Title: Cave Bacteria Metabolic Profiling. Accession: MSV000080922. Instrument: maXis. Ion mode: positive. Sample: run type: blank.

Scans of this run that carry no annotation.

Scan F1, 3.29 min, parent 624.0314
m/z (Th) = 477.9881 540.0044 622.0287
rel. int. = 5 15 100

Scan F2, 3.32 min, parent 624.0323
m/z (Th) = 477.9877 540.0048 558.0157 622.0286
rel. int. = 6 12 4 100

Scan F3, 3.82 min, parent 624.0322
m/z (Th) = 477.9882 540.0049 558.0154 622.0291
rel. int. = 5 12 4 100

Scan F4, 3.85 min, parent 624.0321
m/z (Th) = 477.9884 540.0048 558.0145 622.0292
rel. int. = 6 14 5 100

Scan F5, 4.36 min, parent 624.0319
m/z (Th) = 477.9877 540.0042 622.0291
rel. int. = 5 11 100

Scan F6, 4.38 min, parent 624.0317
m/z (Th) = 477.9886 540.0050 622.0289
rel. int. = 5 12 100

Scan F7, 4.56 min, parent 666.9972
m/z (Th) = 156.0743 256.0966 259.1391 384.9601 434.7355 477.9933 540.0060 602.0128 622.0267 623.0209
rel. int. = 9 8 9 8 10 9 14 12 100 12

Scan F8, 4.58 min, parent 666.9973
m/z (Th) = 95.0486 129.1022 148.0571 371.1475 438.1822 520.5464 540.0023 602.0258 622.0280 623.0268
rel. int. = 9 11 11 14 11 9 20 21 100 36

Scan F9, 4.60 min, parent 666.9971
m/z (Th) = 183.1435 217.1155 226.1136 259.0922 270.1697 583.3211 602.0123 605.2567 622.0233 623.0317
rel. int. = 10 8 8 8 8 9 11 10 100 16

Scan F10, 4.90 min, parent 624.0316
m/z (Th) = 477.9868 540.0040 622.0289
rel. int. = 4 12 100

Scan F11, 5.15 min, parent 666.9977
m/z (Th) = 341.8018 393.2172 436.7270 439.6646 477.9864 540.0077 602.0234 622.0283 623.0273 624.0257
rel. int. = 7 5 5 5 7 11 8 100 30 10

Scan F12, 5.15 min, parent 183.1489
m/z (Th) = 93.0707 97.9684 98.9660 101.9482 112.0198 113.9613 116.9691 124.0799 141.9596 181.1064
rel. int. = 15 100 19 15 15 24 23 16 37 22

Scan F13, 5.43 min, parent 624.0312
m/z (Th) = 477.9880 540.0045 622.0291
rel. int. = 5 12 100

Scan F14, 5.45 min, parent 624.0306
m/z (Th) = 477.9883 540.0042 622.0289
rel. int. = 5 12 100

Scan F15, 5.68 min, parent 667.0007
m/z (Th) = 119.0504 302.0995 319.0455 345.2280 371.0555 478.0846 493.2098 541.0097 622.0247 623.0239
rel. int. = 9 9 9 9 9 9 9 14 100 24

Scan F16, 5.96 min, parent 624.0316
m/z (Th) = 477.9875 540.0049 622.0287
rel. int. = 5 12 100

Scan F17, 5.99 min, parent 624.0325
m/z (Th) = 477.9871 540.0042 558.0146 622.0289
rel. int. = 5 13 4 100

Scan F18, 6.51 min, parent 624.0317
m/z (Th) = 477.9873 540.0040 558.0142 622.0286
rel. int. = 5 13 4 100

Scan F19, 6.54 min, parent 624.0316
m/z (Th) = 477.9871 540.0043 558.0159 622.0286
rel. int. = 4 11 5 100

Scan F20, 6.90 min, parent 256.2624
m/z (Th) = 102.0928 103.0954 107.0809 119.0834 120.0795 130.1210 158.0946 170.1554 198.1281 256.2605
rel. int. = 8 7 12 8 8 7 8 8 7 100

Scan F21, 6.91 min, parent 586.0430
m/z (Th) = 301.1343 306.1691 333.0061 413.9767 475.9974 494.0197 517.3311 558.0132 559.0548 586.0498
rel. int. = 16 14 12 15 13 15 12 100 20 33

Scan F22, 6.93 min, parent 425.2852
m/z (Th) = 133.1015 165.0909 166.0501 180.9924 182.1549 231.1055 277.2530 377.1628 380.4259 425.2841
rel. int. = 10 10 11 11 10 10 10 11 12 100

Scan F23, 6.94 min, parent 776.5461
m/z (Th) = 121.1013 135.1177 195.0005 247.2416 265.2503 339.2884 340.2910 603.5309 604.5342 605.5394
rel. int. = 6 7 5 5 22 13 4 100 41 8

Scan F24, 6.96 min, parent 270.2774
m/z (Th) = 145.1010 149.0941 161.0966 167.0788 185.1315 188.1179 201.1623 217.1601 258.1961 270.2772
rel. int. = 68 100 57 52 59 51 62 77 69 49

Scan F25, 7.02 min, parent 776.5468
m/z (Th) = 121.0994 123.1156 195.0007 247.2392 265.2512 339.2848 340.2934 603.5305 604.5340 605.5389
rel. int. = 6 5 10 9 11 16 5 100 41 11

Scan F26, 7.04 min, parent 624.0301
m/z (Th) = 477.9865 540.0036 558.0146 622.0284
rel. int. = 4 11 4 100

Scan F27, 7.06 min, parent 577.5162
m/z (Th) = 95.0851 96.1077 97.0999 109.0985 123.1175 151.1438 175.1045 247.2393 265.2512 577.5114
rel. int. = 11 11 20 24 14 12 14 14 17 100

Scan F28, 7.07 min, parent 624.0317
m/z (Th) = 477.9876 540.0038 622.0281
rel. int. = 4 10 100

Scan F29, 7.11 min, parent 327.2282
m/z (Th) = 95.0834 96.0472 152.1091 156.1785 163.1454 165.1190 208.2024 225.1700 325.2053 327.2283
rel. int. = 10 10 11 11 11 13 12 11 27 100

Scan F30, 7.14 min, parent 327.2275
m/z (Th) = 103.0753 111.1170 132.1082 169.0993 192.8700 201.1841 243.2144 285.2166 325.2064 327.2287
rel. int. = 9 9 9 9 8 10 9 8 12 100

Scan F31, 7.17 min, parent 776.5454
m/z (Th) = 135.1155 163.1495 195.0033 247.2432 265.2514 339.2863 340.2911 603.5318 604.5343 605.5406
rel. int. = 11 7 10 6 27 16 8 100 58 19

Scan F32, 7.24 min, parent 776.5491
m/z (Th) = 95.0851 135.1192 151.1467 195.0026 247.2401 265.2525 339.2874 603.5345 604.5370 605.5433
rel. int. = 7 10 5 8 4 14 15 100 37 10

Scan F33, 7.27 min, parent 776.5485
m/z (Th) = 109.1009 195.0016 247.2395 265.2525 321.2780 339.2871 340.2878 603.5317 604.5344 605.5396
rel. int. = 8 17 10 8 5 13 5 100 44 14

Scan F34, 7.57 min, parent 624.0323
m/z (Th) = 477.9884 540.0047 622.0289
rel. int. = 5 11 100

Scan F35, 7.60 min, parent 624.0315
m/z (Th) = 477.9885 540.0042 622.0292
rel. int. = 4 11 100

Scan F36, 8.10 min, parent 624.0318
m/z (Th) = 477.9872 540.0048 622.0289
rel. int. = 4 12 100

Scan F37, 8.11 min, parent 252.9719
m/z (Th) = 115.9618 116.9678 117.9383 117.9583 119.9554 133.9688 134.9656 135.9689 190.8729 229.9576
rel. int. = 100 16 8 67 22 11 9 8 14 9

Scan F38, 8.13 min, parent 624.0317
m/z (Th) = 477.9879 540.0043 622.0291
rel. int. = 5 11 100

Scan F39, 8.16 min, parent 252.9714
m/z (Th) = 82.9437 115.9611 116.9573 117.9594 118.9655 119.9552 125.9580 135.9683 185.0342 229.9618
rel. int. = 14 100 20 75 16 21 17 17 13 15

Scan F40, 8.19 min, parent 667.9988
m/z (Th) = 188.0748 196.1078 304.1485 359.2428 413.9821 450.0705 483.0658 540.0054 622.0277 623.0382
rel. int. = 9 9 16 10 11 9 9 22 100 32

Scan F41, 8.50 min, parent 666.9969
m/z (Th) = 200.1093 406.2362 455.9897 488.6738 499.2543 514.3881 558.0195 566.2158 622.0258 623.0228
rel. int. = 8 9 13 9 10 8 10 9 100 17

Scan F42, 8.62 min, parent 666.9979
m/z (Th) = 144.1266 169.1044 230.1124 333.9645 405.3830 418.8847 456.9658 622.0250 623.0328 641.9901
rel. int. = 9 9 12 10 10 9 10 100 18 10

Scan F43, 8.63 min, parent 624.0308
m/z (Th) = 477.9877 540.0042 558.0145 622.0289
rel. int. = 4 10 4 100

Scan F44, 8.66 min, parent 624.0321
m/z (Th) = 477.9873 540.0041 622.0289
rel. int. = 5 11 100

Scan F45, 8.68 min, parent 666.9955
m/z (Th) = 286.1454 370.2175 466.9887 540.0060 546.2017 558.0265 602.0203 622.0261 623.0325 639.7912
rel. int. = 6 6 6 15 6 17 9 100 14 7

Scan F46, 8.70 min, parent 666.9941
m/z (Th) = 161.0021 357.2304 455.9750 540.0086 550.2602 591.7383 602.0207 622.0251 623.0264 662.1202
rel. int. = 9 8 11 27 8 8 9 100 15 9

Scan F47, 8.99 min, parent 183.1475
m/z (Th) = 95.9719 97.9681 100.9316 113.9647 118.9401 126.9722 128.9363 135.0943 141.9585 179.9217
rel. int. = 17 100 46 24 16 19 26 16 12 10

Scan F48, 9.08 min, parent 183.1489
m/z (Th) = 97.9689 98.9709 108.0665 113.9629 118.9458 128.0592 128.9367 131.9757 136.0977 141.9602
rel. int. = 100 15 10 20 10 8 11 13 12 22

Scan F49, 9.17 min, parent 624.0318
m/z (Th) = 477.9874 540.0044 622.0289
rel. int. = 5 12 100

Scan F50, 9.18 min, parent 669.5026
m/z (Th) = 317.0925 353.9509 357.1743 410.8446 513.9330 540.0046 602.0196 622.0253 623.0285 624.0204
rel. int. = 8 13 9 9 8 23 9 100 24 9

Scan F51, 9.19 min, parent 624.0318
m/z (Th) = 477.9872 540.0048 558.0137 622.0291
rel. int. = 5 12 4 100

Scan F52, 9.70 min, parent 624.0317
m/z (Th) = 477.9870 540.0044 558.0148 622.0289
rel. int. = 5 12 4 100

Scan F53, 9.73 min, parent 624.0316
m/z (Th) = 477.9871 540.0044 558.0142 622.0288
rel. int. = 5 12 4 100

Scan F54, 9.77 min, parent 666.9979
m/z (Th) = 116.0806 158.0998 217.0688 233.1213 260.1877 421.1787 564.7864 603.0975 622.0280 623.0193
rel. int. = 14 10 11 16 12 11 12 11 100 17

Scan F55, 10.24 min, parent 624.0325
m/z (Th) = 477.9872 540.0050 622.0285
rel. int. = 5 11 100

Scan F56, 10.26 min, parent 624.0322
m/z (Th) = 477.9882 540.0045 558.0154 622.0287
rel. int. = 4 14 4 100

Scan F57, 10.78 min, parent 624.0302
m/z (Th) = 477.9872 540.0041 622.0284
rel. int. = 5 11 100

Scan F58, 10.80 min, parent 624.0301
m/z (Th) = 477.9865 540.0035 622.0281
rel. int. = 5 12 100

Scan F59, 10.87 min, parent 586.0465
m/z (Th) = 285.2204 309.2936 393.9709 475.9893 476.9973 493.9990 495.9989 558.0144 559.0137 586.0449
rel. int. = 17 14 18 43 17 21 23 100 24 27

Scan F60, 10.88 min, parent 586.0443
m/z (Th) = 271.9664 272.9803 281.1490 291.9156 413.9798 455.9857 496.0046 537.9918 558.0127 586.0461
rel. int. = 12 11 11 13 28 15 16 15 100 45

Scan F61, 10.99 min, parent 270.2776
m/z (Th) = 105.0674 107.0821 145.1008 163.1094 173.1314 188.1173 201.1604 215.1428 258.1958 270.2783
rel. int. = 39 33 26 45 27 80 51 34 82 100

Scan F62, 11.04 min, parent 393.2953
m/z (Th) = 149.0228 150.0256 167.0306 391.3170 393.2907
rel. int. = 100 15 11 5 5

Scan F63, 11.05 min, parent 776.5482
m/z (Th) = 95.0854 109.1001 121.0998 195.0018 247.2407 265.2513 339.2896 603.5319 604.5366 605.5432
rel. int. = 4 7 5 8 6 15 10 100 51 8

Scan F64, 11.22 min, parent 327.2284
m/z (Th) = 126.0966 135.1206 161.9725 165.1147 171.9549 214.1330 215.8876 217.1072 272.2031 327.2266
rel. int. = 9 10 9 9 9 12 11 10 9 100

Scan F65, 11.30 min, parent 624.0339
m/z (Th) = 475.9929 477.9872 540.0044 622.0289
rel. int. = 4 5 14 100

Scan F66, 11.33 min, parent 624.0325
m/z (Th) = 540.0055 558.0157 622.0291
rel. int. = 14 4 100

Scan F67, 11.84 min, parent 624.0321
m/z (Th) = 477.9874 540.0045 558.0148 622.0289
rel. int. = 5 13 4 100

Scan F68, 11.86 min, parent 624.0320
m/z (Th) = 477.9886 540.0050 558.0161 622.0289
rel. int. = 6 13 6 100

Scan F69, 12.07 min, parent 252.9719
m/z (Th) = 97.9547 99.9863 100.9374 115.9632 116.9709 117.9598 119.9543 125.9601 133.9724 229.9541
rel. int. = 10 6 6 100 10 52 34 10 15 7

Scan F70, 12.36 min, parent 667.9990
m/z (Th) = 102.0548 244.1238 313.2041 398.4379 415.9655 536.0370 540.0001 571.9661 622.0264 623.0387
rel. int. = 9 12 11 10 10 10 10 10 100 15

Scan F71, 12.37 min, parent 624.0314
m/z (Th) = 477.9884 540.0049 622.0293
rel. int. = 4 11 100

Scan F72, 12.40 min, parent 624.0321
m/z (Th) = 477.9880 540.0043 558.0135 622.0290
rel. int. = 5 13 4 100

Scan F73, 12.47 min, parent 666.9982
m/z (Th) = 198.1313 240.1307 369.9464 419.4428 540.0026 553.2629 622.0267 623.0317 627.3069 645.9961
rel. int. = 9 13 9 9 10 9 100 30 9 10

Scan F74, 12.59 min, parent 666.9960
m/z (Th) = 184.0757 386.6667 430.4941 467.7801 539.9947 542.1128 589.3431 622.0255 623.0254 636.8743
rel. int. = 8 8 8 8 19 8 8 100 21 8

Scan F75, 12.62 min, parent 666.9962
m/z (Th) = 169.0684 286.1777 341.2255 343.7159 456.0007 519.9981 540.0063 622.0276 622.1123 623.0284
rel. int. = 8 8 8 8 8 12 11 100 9 23

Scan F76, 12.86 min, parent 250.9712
m/z (Th) = 109.0815 113.9643 115.9575 133.9689 179.1229 187.9741 189.0112 196.1080 205.1024 208.8807
rel. int. = 12 12 100 39 13 12 12 11 11 11

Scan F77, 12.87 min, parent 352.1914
m/z (Th) = 193.1286 195.0222 208.9956 237.0309 267.0791 279.0554 281.0581 285.0891 311.0692 329.0774
rel. int. = 18 29 26 18 29 16 19 100 22 23

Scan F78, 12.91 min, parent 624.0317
m/z (Th) = 477.9874 540.0042 622.0289
rel. int. = 5 12 100

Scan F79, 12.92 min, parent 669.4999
m/z (Th) = 357.0240 357.6967 413.9771 437.9994 477.9842 540.0063 602.0195 622.0255 622.1291 623.0280
rel. int. = 10 9 14 12 11 21 15 100 13 23

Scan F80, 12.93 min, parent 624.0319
m/z (Th) = 477.9877 540.0041 622.0287
rel. int. = 5 11 100

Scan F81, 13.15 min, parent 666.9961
m/z (Th) = 397.0702 457.9826 477.9981 540.0013 541.0071 584.5754 602.0134 622.0276 622.0928 623.0296
rel. int. = 5 7 7 16 6 5 10 100 8 31

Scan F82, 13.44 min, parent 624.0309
m/z (Th) = 477.9876 540.0038 622.0284
rel. int. = 4 11 100

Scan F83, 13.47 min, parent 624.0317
m/z (Th) = 477.9879 540.0042 622.0290
rel. int. = 4 12 100

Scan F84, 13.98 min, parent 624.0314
m/z (Th) = 477.9880 540.0048 558.0146 622.0286
rel. int. = 5 11 5 100

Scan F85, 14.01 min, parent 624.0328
m/z (Th) = 477.9883 540.0043 622.0289
rel. int. = 5 11 100

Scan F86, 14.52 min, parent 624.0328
m/z (Th) = 477.9872 540.0046 558.0159 622.0288
rel. int. = 4 12 4 100

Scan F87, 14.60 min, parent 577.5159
m/z (Th) = 95.0851 149.0241 149.1308 265.2532 277.2125 301.1393 302.1405 323.2579 327.2303 577.5209
rel. int. = 10 8 10 8 11 100 11 8 10 17

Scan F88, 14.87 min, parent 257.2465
m/z (Th) = 105.0666 109.1001 119.0830 130.0736 144.1052 159.9798 175.0782 187.1138 203.1399 214.0656
rel. int. = 71 60 60 61 86 73 83 100 71 66

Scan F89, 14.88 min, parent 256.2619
m/z (Th) = 102.1231 105.0707 106.0735 107.0825 144.1386 159.1125 190.8739 217.1952 254.1852 256.2623
rel. int. = 9 9 12 12 16 13 9 8 11 100

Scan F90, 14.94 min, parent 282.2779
m/z (Th) = 95.0844 119.0852 121.1008 131.0879 133.0990 145.1015 157.1001 173.0976 197.1286 215.1393
rel. int. = 61 60 65 75 59 100 62 74 92 62

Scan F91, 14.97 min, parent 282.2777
m/z (Th) = 109.0649 109.1024 149.0218 150.0278 157.1001 159.1162 173.1375 183.1150 187.1104 187.1486
rel. int. = 61 81 100 60 58 97 66 69 72 58

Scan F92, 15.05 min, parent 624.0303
m/z (Th) = 477.9877 540.0042 622.0291
rel. int. = 4 11 100

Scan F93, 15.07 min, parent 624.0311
m/z (Th) = 477.9875 540.0035 622.0287
rel. int. = 5 13 100

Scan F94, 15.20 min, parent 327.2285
m/z (Th) = 100.9635 183.0580 230.8767 232.8865 257.1864 284.2849 285.2776 317.2030 325.2115 327.2263
rel. int. = 14 11 13 12 11 11 18 14 24 100

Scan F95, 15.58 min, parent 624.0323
m/z (Th) = 393.9704 475.9914 477.9877 540.0049 558.0148 622.0290
rel. int. = 4 5 5 14 5 100

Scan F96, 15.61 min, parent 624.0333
m/z (Th) = 477.9895 540.0061 558.0153 622.0289
rel. int. = 5 14 6 100

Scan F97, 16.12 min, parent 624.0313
m/z (Th) = 477.9866 540.0046 622.0289
rel. int. = 5 13 100

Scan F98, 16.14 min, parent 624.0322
m/z (Th) = 477.9873 540.0048 622.0286
rel. int. = 5 12 100

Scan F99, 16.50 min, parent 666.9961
m/z (Th) = 250.9351 371.2019 393.9702 418.1863 470.7171 477.9905 597.7358 602.0233 622.0269 623.0298
rel. int. = 11 7 8 7 8 9 7 13 100 20

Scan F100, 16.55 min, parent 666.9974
m/z (Th) = 147.1133 265.9753 377.9767 507.2460 540.0056 602.2543 616.2864 622.0254 622.0950 623.0328
rel. int. = 9 9 9 12 16 10 9 100 11 32
